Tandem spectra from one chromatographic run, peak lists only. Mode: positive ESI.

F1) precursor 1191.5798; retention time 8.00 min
[155.0923,128]; [362.2064,51]; [399.2141,586]; [1191.5834,999]

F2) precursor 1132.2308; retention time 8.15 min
[86.0960,347]; [136.0750,257]; [185.1650,354]; [213.1602,232]; [1126.9933,55]; [1132.2332,999]

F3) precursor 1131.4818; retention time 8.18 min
[86.0962,999]; [136.0753,844]; [185.1645,768]; [213.1599,486]; [215.1389,108]; [284.1243,52]; [326.2462,125]; [1126.4828,81]; [1126.9908,85]; [1127.7393,330]

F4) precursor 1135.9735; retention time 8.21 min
[86.0961,437]; [136.0756,310]; [185.1647,499]; [213.1600,390]; [1132.7338,999]; [1135.9772,528]

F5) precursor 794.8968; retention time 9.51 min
[86.0961,727]; [131.1178,153]; [249.1230,753]; [277.1182,999]; [362.2074,195]; [390.2023,383]; [407.2289,296]; [786.3834,228]; [793.3736,176]; [794.8965,303]

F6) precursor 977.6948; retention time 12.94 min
[104.1068,854]; [105.1103,43]; [184.0729,285]; [478.3291,28]; [482.3596,999]; [483.3631,255]; [496.3390,336]; [977.6890,634]

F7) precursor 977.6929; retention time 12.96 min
[104.1070,880]; [105.1102,50]; [184.0734,289]; [478.3301,31]; [482.3607,999]; [483.3640,255]; [496.3400,331]; [977.6910,623]

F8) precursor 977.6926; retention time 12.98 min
[104.1070,848]; [105.1106,50]; [184.0732,287]; [478.3294,24]; [482.3603,999]; [483.3635,268]; [496.3395,329]; [975.7059,12]; [977.6905,647]

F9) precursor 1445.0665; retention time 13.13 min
[482.3603,999]; [585.4587,26]; [963.7112,576]; [1445.0652,483]

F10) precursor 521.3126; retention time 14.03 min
[104.1068,438]; [124.9997,44]; [166.0626,19]; [184.0731,999]; [185.0767,20]; [341.3042,25]; [506.3582,20]

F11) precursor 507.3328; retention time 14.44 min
[86.0963,117]; [104.1070,999]; [124.9998,124]; [184.0735,381]

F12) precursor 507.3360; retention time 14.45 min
[86.0964,106]; [104.1070,999]; [125.0000,115]; [184.0735,353]

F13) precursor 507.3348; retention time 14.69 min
[86.0963,108]; [104.1067,999]; [124.9997,118]; [184.0730,375]

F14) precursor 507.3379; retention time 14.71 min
[86.0963,108]; [104.1069,999]; [124.9998,118]; [184.0733,391]

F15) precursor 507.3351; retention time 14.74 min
[86.0964,110]; [104.1069,999]; [124.9999,112]; [184.0734,377]

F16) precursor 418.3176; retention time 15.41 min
[136.0620,999]; [418.3177,291]

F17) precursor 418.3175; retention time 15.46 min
[136.0619,999]; [418.3180,367]

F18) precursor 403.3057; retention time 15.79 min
[73.0278,19]; [99.1162,12]; [119.0346,19]; [136.0612,708]; [171.1371,999]; [172.1408,100]; [358.2959,29]

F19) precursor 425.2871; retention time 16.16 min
[85.0282,127]; [173.0961,13]; [191.1069,14]; [425.2871,999]

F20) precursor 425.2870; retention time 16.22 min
[85.0280,398]; [144.1013,28]; [173.0959,50]; [191.1057,47]; [425.2867,999]

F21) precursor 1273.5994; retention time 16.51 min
[518.4928,31]; [581.2408,421]; [637.3029,999]; [1273.5983,741]

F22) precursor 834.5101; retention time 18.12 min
[86.0961,30]; [137.0592,135]; [184.0728,999]; [249.1846,127]; [277.1795,603]; [617.4764,87]; [649.5004,68]; [802.4824,72]; [832.5736,67]; [834.5104,307]

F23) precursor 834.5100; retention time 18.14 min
[137.0593,186]; [184.0730,999]; [231.1739,77]; [249.1844,132]; [277.1793,776]; [617.4774,89]; [649.5029,92]; [802.4859,77]; [832.5739,55]; [834.5115,343]

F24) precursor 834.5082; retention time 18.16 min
[137.0592,198]; [184.0729,999]; [231.1749,92]; [249.1846,172]; [277.1793,885]; [341.3046,67]; [617.4751,119]; [649.5019,117]; [802.4838,92]; [834.5107,384]

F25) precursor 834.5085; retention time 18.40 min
[86.0957,37]; [104.1070,27]; [184.0731,999]; [277.1800,258]; [617.4749,26]; [649.5047,24]; [802.4829,26]; [832.5770,30]

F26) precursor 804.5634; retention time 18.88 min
[86.0959,42]; [104.1064,41]; [184.0731,999]; [196.0732,281]; [344.3522,97]; [804.5680,94]

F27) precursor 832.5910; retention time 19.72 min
[104.1070,511]; [184.0732,999]; [276.1461,54]; [786.5531,206]; [832.5919,909]

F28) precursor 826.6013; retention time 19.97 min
[104.1069,280]; [184.0732,999]; [824.5790,62]; [826.6016,405]

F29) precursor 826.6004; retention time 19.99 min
[104.1072,249]; [132.1018,112]; [184.0733,999]; [824.5775,57]; [826.6025,415]

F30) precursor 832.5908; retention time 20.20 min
[104.1071,443]; [184.0735,680]; [348.1663,90]; [472.3660,48]; [626.4252,99]; [666.4592,88]; [706.4888,60]; [832.5900,999]

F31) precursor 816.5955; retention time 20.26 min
[104.1070,999]; [132.1019,386]; [184.0732,507]; [798.5882,95]; [814.5817,134]; [816.5955,757]

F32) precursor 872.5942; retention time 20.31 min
[104.1069,662]; [132.1019,219]; [178.1071,46]; [533.2543,217]; [544.3629,19]; [593.2748,380]; [872.5981,999]

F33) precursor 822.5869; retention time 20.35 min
[104.1068,938]; [132.1018,309]; [184.0735,850]; [820.5720,46]; [822.5858,999]

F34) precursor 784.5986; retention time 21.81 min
[86.0966,39]; [125.0004,23]; [184.0733,999]; [196.0731,123]; [236.1505,50]; [784.5992,307]

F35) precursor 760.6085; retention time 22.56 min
[85.0288,40]; [184.0730,563]; [236.1493,236]; [498.3794,312]; [758.6164,108]; [760.6061,999]

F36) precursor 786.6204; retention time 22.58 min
[86.0964,44]; [184.0732,999]; [498.3793,71]; [784.5836,113]; [786.6195,264]

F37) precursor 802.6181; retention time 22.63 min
[86.0968,40]; [104.1070,996]; [132.1016,312]; [184.0733,602]; [800.6019,243]; [802.6174,999]

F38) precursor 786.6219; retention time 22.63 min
[86.0965,43]; [125.0001,36]; [184.0733,999]; [236.1494,94]; [524.3956,48]; [784.5859,109]; [786.6224,291]

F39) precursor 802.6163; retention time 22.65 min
[86.0968,43]; [104.1070,939]; [132.1019,300]; [184.0732,767]; [800.5983,271]; [802.6158,999]

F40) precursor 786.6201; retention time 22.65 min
[86.0961,52]; [124.9996,25]; [184.0733,999]; [236.1492,111]; [498.3782,111]; [524.3935,43]; [784.5851,125]; [786.6201,379]

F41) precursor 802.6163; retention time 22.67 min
[86.0959,46]; [104.1068,999]; [132.1018,289]; [184.0732,755]; [800.5966,246]; [802.6157,811]

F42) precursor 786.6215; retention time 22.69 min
[86.0967,62]; [184.0732,999]; [236.1489,98]; [524.3948,45]; [784.5828,116]; [786.6200,370]

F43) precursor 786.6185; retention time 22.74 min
[86.0961,41]; [124.9996,38]; [184.0731,999]; [236.1488,125]; [498.3792,89]; [524.3937,42]; [784.5814,69]; [786.6208,293]

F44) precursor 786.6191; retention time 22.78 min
[86.0962,48]; [125.0003,25]; [184.0732,999]; [236.1490,119]; [524.3948,53]; [784.5833,107]; [786.6195,434]

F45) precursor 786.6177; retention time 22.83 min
[86.0963,50]; [184.0730,999]; [236.1494,133]; [500.3911,59]; [784.5825,95]; [786.6199,409]

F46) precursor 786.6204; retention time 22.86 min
[86.0965,50]; [184.0731,999]; [236.1493,107]; [500.3920,38]; [784.5803,112]; [786.6213,356]

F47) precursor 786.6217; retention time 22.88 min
[86.0964,36]; [184.0732,999]; [236.1490,121]; [500.3951,43]; [784.5820,88]; [786.6213,363]

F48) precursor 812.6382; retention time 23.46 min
[86.0964,29]; [184.0732,999]; [810.5955,133]; [812.6373,334]

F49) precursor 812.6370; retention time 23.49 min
[86.0962,35]; [184.0730,999]; [236.1487,84]; [522.3774,72]; [810.5966,122]; [812.6348,310]

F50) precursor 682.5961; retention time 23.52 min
[85.0282,824]; [101.0707,147]; [109.1005,45]; [144.1020,83]; [682.5962,999]

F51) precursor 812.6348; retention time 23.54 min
[86.0963,41]; [184.0731,999]; [236.1493,67]; [522.3806,56]; [810.5981,128]; [812.6355,231]

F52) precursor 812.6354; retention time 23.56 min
[86.0964,41]; [184.0730,999]; [236.1497,36]; [522.3804,40]; [810.5979,116]; [812.6357,167]

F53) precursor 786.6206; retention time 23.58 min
[86.0963,49]; [124.9991,33]; [184.0726,999]; [236.1486,82]; [276.2690,18]; [500.3922,44]; [522.3780,83]; [766.5713,31]; [784.5809,103]; [786.6200,273]

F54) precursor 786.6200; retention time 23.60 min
[86.0961,40]; [124.9990,31]; [146.9825,16]; [184.0729,999]; [236.1487,56]; [500.3941,30]; [522.3780,62]; [766.5718,28]; [784.5816,113]; [786.6187,226]

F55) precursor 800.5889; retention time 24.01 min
[86.0962,40]; [104.1071,85]; [184.0731,999]; [797.6217,102]; [800.5905,138]

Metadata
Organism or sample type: Orbicella faveolata
MS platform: impact II
Preparation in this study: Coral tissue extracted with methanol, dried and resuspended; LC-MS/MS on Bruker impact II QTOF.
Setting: ECA
Treatment: amoxicillin and epoxy
Material: coral tissue extract
Health: healthy (SCTLD absent)
Time: Fall
Project: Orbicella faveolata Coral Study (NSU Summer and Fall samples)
